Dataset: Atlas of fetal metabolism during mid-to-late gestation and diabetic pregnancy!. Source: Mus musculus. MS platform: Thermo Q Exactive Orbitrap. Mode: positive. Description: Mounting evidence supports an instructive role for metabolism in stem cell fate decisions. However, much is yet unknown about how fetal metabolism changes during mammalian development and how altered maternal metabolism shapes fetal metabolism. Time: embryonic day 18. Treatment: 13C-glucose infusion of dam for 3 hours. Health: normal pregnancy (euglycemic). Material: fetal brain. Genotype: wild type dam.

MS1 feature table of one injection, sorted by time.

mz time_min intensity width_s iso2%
514.311 4.71 5.0e4 32 -
132.124 4.71 4.9e4 29 -
186.112 4.71 4.8e4 32 -
161.092 4.71 4.7e4 29 -
132.110 4.71 4.4e4 26 -
121.057 4.71 4.3e4 35 -
121.077 4.71 3.5e4 13 -
201.196 4.71 3.0e4 16 -
346.110 4.71 3.0e4 29 -
455.222 4.71 2.9e4 32 -
399.018 4.71 2.7e4 32 -
322.160 4.71 2.7e4 32 -
162.022 4.71 2.4e4 13 -
353.201 4.71 2.2e4 16 -
120.077 4.71 1.7e4 26 -
337.196 4.71 1.6e4 19 -
416.259 4.71 1.3e4 16 -
186.064 4.71 1.2e4 13 -
132.107 4.76 1.5e5 38 -
132.106 4.76 1.2e5 42 -
85.028 4.76 9.1e4 22 -
222.107 4.76 7.7e4 38 -
204.160 4.76 6.4e4 35 -
202.118 4.76 5.8e4 32 -
132.109 4.76 5.5e4 38 -
121.036 4.76 5.0e4 13 -
121.088 4.76 4.4e4 29 -
204.078 4.76 3.4e4 26 -
444.270 4.76 2.0e4 26 -
292.102 4.76 1.9e4 19 -
133.122 4.76 1.8e4 32 -
319.139 4.76 1.7e4 22 -
137.004 4.76 1.4e4 29 -
200.032 4.76 1.4e4 22 -
175.999 4.76 1.3e4 16 -
190.082 4.81 7.5e4 35 -
164.092 4.81 7.5e4 70 -
204.150 4.81 6.1e4 22 -
324.128 4.81 5.0e4 42 -
121.058 4.81 4.8e4 26 -
